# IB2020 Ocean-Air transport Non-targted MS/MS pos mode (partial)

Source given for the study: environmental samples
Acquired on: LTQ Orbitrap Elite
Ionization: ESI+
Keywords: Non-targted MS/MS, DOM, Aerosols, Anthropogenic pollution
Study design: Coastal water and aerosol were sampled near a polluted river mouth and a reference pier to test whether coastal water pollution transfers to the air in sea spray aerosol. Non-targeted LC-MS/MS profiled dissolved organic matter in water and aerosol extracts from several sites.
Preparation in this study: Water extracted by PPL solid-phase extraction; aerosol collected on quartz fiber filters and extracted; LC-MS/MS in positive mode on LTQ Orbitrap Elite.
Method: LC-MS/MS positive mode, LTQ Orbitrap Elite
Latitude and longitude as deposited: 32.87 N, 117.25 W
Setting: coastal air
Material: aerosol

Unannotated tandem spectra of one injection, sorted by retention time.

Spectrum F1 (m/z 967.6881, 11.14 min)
strong (>30%): 967.6870
weak (<5%): 56.9688 64.0621 98.9946 212.8748 254.7111 329.2761 416.5111 674.3608 690.7169 738.6974 790.1187 798.4724 881.2201 918.4450

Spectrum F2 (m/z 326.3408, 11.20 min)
strong (>30%): 326.3411
medium (5-30%): 294.1886 296.2043
weak (<5%): 71.0854 74.8969 88.9603 95.8561 104.0954 138.1272 139.1310 182.1175 192.7801 223.1451 224.1471 256.1725 256.2632 264.1764 270.1900 293.1853

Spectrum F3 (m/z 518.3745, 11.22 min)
strong (>30%): 518.3725
medium (5-30%): 361.1900 368.3945 417.2498 473.3131
weak (<5%): 54.9591 64.0149 68.0921 86.8641 96.8764 125.8994 132.1456 155.1144 264.2861 332.8122 396.4731 435.4797 458.0243

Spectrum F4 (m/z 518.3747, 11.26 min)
strong (>30%): 361.1916 417.2543 518.3732
medium (5-30%): 473.3146
weak (<5%): 60.9070 71.8882 81.0307 93.9895 128.1097 133.8520 135.9006 151.1104 153.0907 279.8091 305.1297 305.8074 391.2826

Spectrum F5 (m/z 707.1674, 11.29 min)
strong (>30%): 128.1533 134.0876 164.1959 242.9662 268.8468 308.8035 311.8879 314.9199 383.6558 454.0280 534.9545

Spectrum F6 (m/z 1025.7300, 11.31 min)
strong (>30%): 1025.7285
weak (<5%): 71.0388 72.9059 72.9102 78.0379 92.0625 96.0544 105.9186 112.9009 138.8312 170.9488 185.8138 272.2624 273.1188 286.0418 387.7445 399.0879 524.1635 529.3590 723.8394 979.3291

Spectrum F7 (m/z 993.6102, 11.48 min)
strong (>30%): 993.6085
medium (5-30%): 313.2374 481.2750 535.3246 681.3717
weak (<5%): 127.8445 153.8968 160.8544 197.0271 317.7151 367.2922 401.2126 402.3472 482.0035 503.7258 611.4746 621.9773 654.4913 691.1107 735.4144 780.5701 793.7192 898.3823 965.5641

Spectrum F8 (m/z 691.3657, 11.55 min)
strong (>30%): 691.3646
weak (<5%): 52.0424 62.0673 142.0202 170.9714 186.9986 225.2512 236.8496 258.7617 283.2621 315.1970 341.9818 365.9828 372.3095 381.8393 399.0186 412.4937 467.1949 487.4626 571.4146 572.4200

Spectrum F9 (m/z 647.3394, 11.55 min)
strong (>30%): 647.3341
medium (5-30%): 527.3899
weak (<5%): 52.9266 80.8918 147.9537 325.2117 344.4218 370.6828 535.2925 575.4170 592.4294

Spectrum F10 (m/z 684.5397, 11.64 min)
strong (>30%): 239.0949 355.0685 359.0276
medium (5-30%): 52.8961 69.0164 78.1070 85.9384 91.0573 103.8974 142.9736 159.9266 163.1122 167.0556 225.0433 268.9770 285.0089 299.0621 303.0184 312.2946 331.7994 341.0179 373.0788 375.4647 402.4294 415.1521 429.0909 522.4661 552.6713

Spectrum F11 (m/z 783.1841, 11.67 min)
strong (>30%): 783.1839
medium (5-30%): 55.9732 69.9886 74.9040 79.9867 85.8681 87.0510 104.1437 105.9840 131.8880 154.9600 198.1887 230.1725 282.2531 283.2617 391.9121 426.4200 447.5105 474.2890 476.0758 490.5899 527.3276 537.5431 555.2137 579.3881 601.7372 608.5347 745.0034

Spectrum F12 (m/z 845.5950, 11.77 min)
strong (>30%): 845.5933
weak (<5%): 645.4123

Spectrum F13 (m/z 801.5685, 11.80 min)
strong (>30%): 801.5676
weak (<5%): 801.6930 801.7519

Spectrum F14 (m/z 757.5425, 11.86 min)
strong (>30%): 757.5417
weak (<5%): 557.3616

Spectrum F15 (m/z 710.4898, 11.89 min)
strong (>30%): 227.1998 228.2033 497.2431 535.2952 553.3057 591.3574 647.4196
medium (5-30%): 229.2053 276.2684 479.2334 495.2629 609.3674 710.4863
weak (<5%): 50.9009 61.0538 73.9652 168.1622 207.0181 227.0418 348.8145 375.1203 439.2025 551.3272

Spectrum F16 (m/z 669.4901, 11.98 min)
strong (>30%): 283.2624 311.2937 669.4893
medium (5-30%): 284.2655 312.2971
weak (<5%): 241.2364 501.5584

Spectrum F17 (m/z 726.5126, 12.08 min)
strong (>30%): 512.2635 513.2656 568.3262 569.3281 625.3906
medium (5-30%): 119.0847 440.2036 441.2022 456.1953 495.2586 496.2664 497.2707 511.2542 552.3268 553.3347 567.3150 587.3344 624.3881 681.4458
weak (<5%): 149.9951 211.9239 265.8354 356.2114 359.3066 469.2081 488.5703 551.3188 649.8755

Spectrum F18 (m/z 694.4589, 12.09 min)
strong (>30%): 309.2767 311.2937 387.1718 537.2762 593.3367
medium (5-30%): 54.9302 118.9012 133.8932 295.1711 363.1719 419.2343 443.2342 523.4501 649.4034 691.8911
weak (<5%): 89.0200 91.0032 92.9016 118.0661 145.0450

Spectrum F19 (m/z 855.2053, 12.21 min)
strong (>30%): 855.2034
medium (5-30%): 830.1301
weak (<5%): 58.0394 70.0748 85.8829 114.0204 116.1380 128.8665 155.0728 157.0719 177.0757 192.9928 199.0014 229.8956 311.2887 384.0057 396.4619 463.1053 564.9281 579.4743 581.6539 634.2513 692.3908

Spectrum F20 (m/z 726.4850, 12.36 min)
strong (>30%): 591.3583 647.4204
medium (5-30%): 119.0846 535.2946
weak (<5%): 51.9008 55.9608 56.9813 107.9170 112.0437 250.7772 267.7105 268.1198 479.2293 514.4713 551.2934 566.1024 607.3461 631.0592 658.5043

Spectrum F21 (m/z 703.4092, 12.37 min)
strong (>30%): 671.3807
medium (5-30%): 62.9865 88.0152 89.0591 191.1128 263.0411 391.6775 400.2709 442.3612 483.2316 573.4863 631.3011 645.3567 664.0914 685.3924
weak (<5%): 76.1065 101.9481 121.8430 172.7948 219.0954

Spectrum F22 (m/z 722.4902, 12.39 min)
strong (>30%): 397.2737 509.2436 565.3061 621.3691
medium (5-30%): 398.2778 453.1811 527.2513 583.3173
weak (<5%): 81.1117 83.9521 161.2059 179.9398 184.9357 187.0645 193.9243 227.1950 297.7338 347.2889 397.1186 411.3775 471.1928 639.3828 650.9999 677.4240 722.4961

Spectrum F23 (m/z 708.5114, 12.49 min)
strong (>30%): 495.2646 551.3271
medium (5-30%): 439.2010 607.3904
weak (<5%): 64.9697 74.0967 74.9880 76.0924 118.8934 184.8325 196.7660 227.7733 274.8408 304.2152 321.0667 392.9885 419.1880 488.3663 521.8644 627.6248

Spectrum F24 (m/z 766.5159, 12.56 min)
strong (>30%): 493.2495 549.3097 605.3735 661.4338
medium (5-30%): 140.0458 149.9984 195.1357 208.7676 244.0971 270.2961 398.4822 462.0350 592.7665 678.2153 730.4482

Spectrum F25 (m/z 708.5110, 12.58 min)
strong (>30%): 495.2645 551.3270 607.3883
medium (5-30%): 663.4460
weak (<5%): 59.9232 81.9808 89.0593 102.0714 122.1298 314.7445 479.6670 631.3700 674.0812

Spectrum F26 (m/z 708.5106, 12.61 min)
strong (>30%): 495.2649 551.3265 607.3887
medium (5-30%): 439.2018
weak (<5%): 58.9867 67.8999 72.0360 74.0964 90.0813 92.0092 96.0578 119.0366 128.0687 191.8487 244.9631 353.7876 412.1789 663.4454

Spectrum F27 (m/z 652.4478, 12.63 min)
strong (>30%): 495.2645 551.3269
medium (5-30%): 439.2018 607.3883

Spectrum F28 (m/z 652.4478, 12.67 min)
strong (>30%): 495.2654 551.3257
medium (5-30%): 90.0023 101.0249 102.9056 160.1262 243.2203 244.2356 297.2760 311.2933 346.1015 439.2009 607.3809
weak (<5%): 102.1138 119.8842 125.9357 166.1253 221.7788 585.9740 593.7648

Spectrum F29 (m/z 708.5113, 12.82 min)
strong (>30%): 495.2646 551.3265 607.3891
medium (5-30%): 439.2029 663.4463
weak (<5%): 64.0962 160.0031 194.9962 220.0983 495.3312 538.0567 623.6259 630.8640 644.3033 682.0247

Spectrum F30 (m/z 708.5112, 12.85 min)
strong (>30%): 495.2646 551.3275 607.3900
medium (5-30%): 439.2025
weak (<5%): 65.9338 78.9337 85.0373 102.1180 102.9396 112.8938 123.0224 182.8438 191.9877 195.1364 197.8418 199.9937 203.8543 268.7429 458.7596 706.7389

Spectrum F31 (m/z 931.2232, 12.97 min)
strong (>30%): 931.2222
medium (5-30%): 119.8858 120.9701
weak (<5%): 65.0234 90.0180 183.0519 275.7316 378.7885 395.3986 442.5022 542.2540 664.6334 693.0764 698.5007 730.2394 869.1359

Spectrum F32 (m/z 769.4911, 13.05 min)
strong (>30%): 556.2443
medium (5-30%): 363.1711 500.1813 508.2662 524.2568 607.3551 612.3073 622.3776 663.4160 668.3608 678.4325
weak (<5%): 81.1161 152.0204 182.8371 216.9214 229.0004 247.0100 307.1077 356.3887 419.2322 444.1155 507.2648 510.2480 551.2878 564.3304 566.3052 579.3136 580.3125

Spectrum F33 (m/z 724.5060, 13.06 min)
strong (>30%): 647.4208
medium (5-30%): 535.2949 591.3578
weak (<5%): 54.9359 66.9819 67.0314 80.9473 99.9573 220.0264 238.1013 266.8528 331.4049 345.4038 374.2258 479.2291 524.4972

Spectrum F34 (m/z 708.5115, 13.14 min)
strong (>30%): 495.2639 551.3268
medium (5-30%): 439.1997 607.3887
weak (<5%): 59.9586 83.8787 88.9650 88.9699 104.1320 106.0617 112.9465 125.1311 128.0886 192.0586 192.0742 196.2265 203.0490 216.7816 239.8195 253.0438 339.3482 407.8134 436.2743 482.8472 495.1960 497.7972 663.4470

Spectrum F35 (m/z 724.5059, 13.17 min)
strong (>30%): 511.2596 567.3219
medium (5-30%): 455.1974 623.3847
weak (<5%): 399.2727 519.2584

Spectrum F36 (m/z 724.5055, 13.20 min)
strong (>30%): 511.2595 567.3222
medium (5-30%): 455.1935 623.3853
weak (<5%): 82.0857 107.9624 152.9915 160.1812 242.9757 244.7280 259.1068 336.7898 339.7644 356.6646 360.7587 362.1754 365.8806 385.0347 505.1287 516.9559 569.5732 653.3138 661.8674

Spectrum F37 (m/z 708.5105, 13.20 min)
strong (>30%): 495.2646 551.3269 607.3882
medium (5-30%): 439.2001 663.4453
weak (<5%): 74.9036 89.0944 102.8880 146.9784 176.0234 227.2003 328.0822 331.8915 338.0416 344.2473 345.8544 432.3174 536.2797 574.4984 607.3115 637.6539 675.9933 703.0002

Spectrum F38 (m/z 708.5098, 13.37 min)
strong (>30%): 495.2643 551.3261 607.3876
medium (5-30%): 439.2021
weak (<5%): 208.1944 215.0498 223.9197 227.2181 267.2058 322.3163 395.7155 416.2801 497.4292 629.0903

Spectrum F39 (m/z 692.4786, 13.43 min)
strong (>30%): 479.2332 535.2955 591.3585
medium (5-30%): 423.1713 647.4137
weak (<5%): 52.0375 67.0509 78.0292 91.0382 110.8516 135.0940 142.1508 170.0862 197.0783 248.0767 260.8996 275.9873 279.7426 354.0209 389.1599 425.8566 428.1570 444.4586 551.3878 606.1460

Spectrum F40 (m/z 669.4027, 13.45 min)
strong (>30%): 283.2621 311.2936 312.2964 669.4018
medium (5-30%): 284.2654
weak (<5%): 67.9977 95.0363 172.0786 223.0362 223.2216 265.0081 296.1888 334.3248 400.9298 405.8204 471.6581 487.2315 582.1050 585.9603

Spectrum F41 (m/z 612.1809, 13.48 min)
strong (>30%): 91.0569 239.0944 299.0609 301.0583 355.0689 356.0697 357.0668
medium (5-30%): 114.0730 149.0446 167.0549 221.0833 240.0948 241.0914 268.9780 270.9751 285.0081 286.0090 287.0099 300.0614 303.0195 305.0175 346.9726 373.0789 374.0810 375.0771 417.0328 418.9941 420.9920

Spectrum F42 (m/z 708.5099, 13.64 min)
strong (>30%): 495.2647 551.3271 607.3897
weak (<5%): 55.9669 89.0588 116.9138 140.0455 168.8495 178.0677 195.1894 425.6675 439.1993 487.4337 663.4474

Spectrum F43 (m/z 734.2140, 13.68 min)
strong (>30%): 93.0361 167.0550 223.0628 239.0943 299.0605 418.9945
medium (5-30%): 75.0261 91.0568 114.0727 116.0525 149.0452 153.0729 169.0343 215.0895 221.0861 225.0423 241.0734 268.9762 283.0308 285.0091 286.9889 301.0399 303.0191 344.9761 355.0678 357.0488 400.9831 417.0830

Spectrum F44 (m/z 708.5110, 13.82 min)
strong (>30%): 495.2649 551.3273 607.3907
medium (5-30%): 227.2012 439.2023 663.4407 681.6912
weak (<5%): 140.9043 280.8712 281.0697 315.6603 454.0233 488.8088 520.0646 668.1196 668.2217

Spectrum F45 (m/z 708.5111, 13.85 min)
strong (>30%): 495.2652 551.3275 607.3905
weak (<5%): 67.9474 72.8813 116.8748 135.1463 156.9039 178.8113 185.0236 197.8323 227.2016 409.1703 495.2123 529.7941 633.0413 671.5074 688.1271

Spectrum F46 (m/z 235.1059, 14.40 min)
strong (>30%): 151.0387 235.1061
medium (5-30%): 111.0533
weak (<5%): 83.8887 85.0288 113.9632 121.1009 125.0588 131.9736 152.0427 175.0745 179.1061 189.1267 211.9268 217.0852 217.1208 217.1588 224.8977 226.8924

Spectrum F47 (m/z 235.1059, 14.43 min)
strong (>30%): 151.0388 235.1062
medium (5-30%): 111.0534
weak (<5%): 58.9099 72.9080 92.1031 96.1126 113.9635 131.9737 154.9906 162.0295 175.1105 179.1063 207.0549 211.9269 217.1214 217.1585 226.8936

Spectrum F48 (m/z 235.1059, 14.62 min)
strong (>30%): 151.0385 235.1057
medium (5-30%): 111.0531
weak (<5%): 113.9625 119.0843 131.9733 136.9531 175.1111 175.1474 177.0886 179.0696 189.1258 189.1622 207.0538 211.9270 217.0849 217.1570

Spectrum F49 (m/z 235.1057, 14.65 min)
strong (>30%): 151.0386 235.1059
medium (5-30%): 111.0531
weak (<5%): 113.9634 131.9738 152.0828 159.1155 161.1321 175.0750 179.1067 189.1265 193.1585 207.0539 211.9273 217.1224 217.1571 229.9277 230.0472

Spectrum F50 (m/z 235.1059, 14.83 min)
strong (>30%): 151.0386 235.1060
medium (5-30%): 111.0533
weak (<5%): 113.9628 127.0878 131.9728 137.0578 159.0797 172.9761 175.1106 175.1472 187.2085 207.0532 217.1197 217.1574

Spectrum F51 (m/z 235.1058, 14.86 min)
strong (>30%): 151.0385 235.1058
medium (5-30%): 111.0532
weak (<5%): 113.9638 119.1393 131.9738 161.0960 175.1121 175.1472 177.1264 179.1067 211.9284 217.0860 217.1232 217.1591
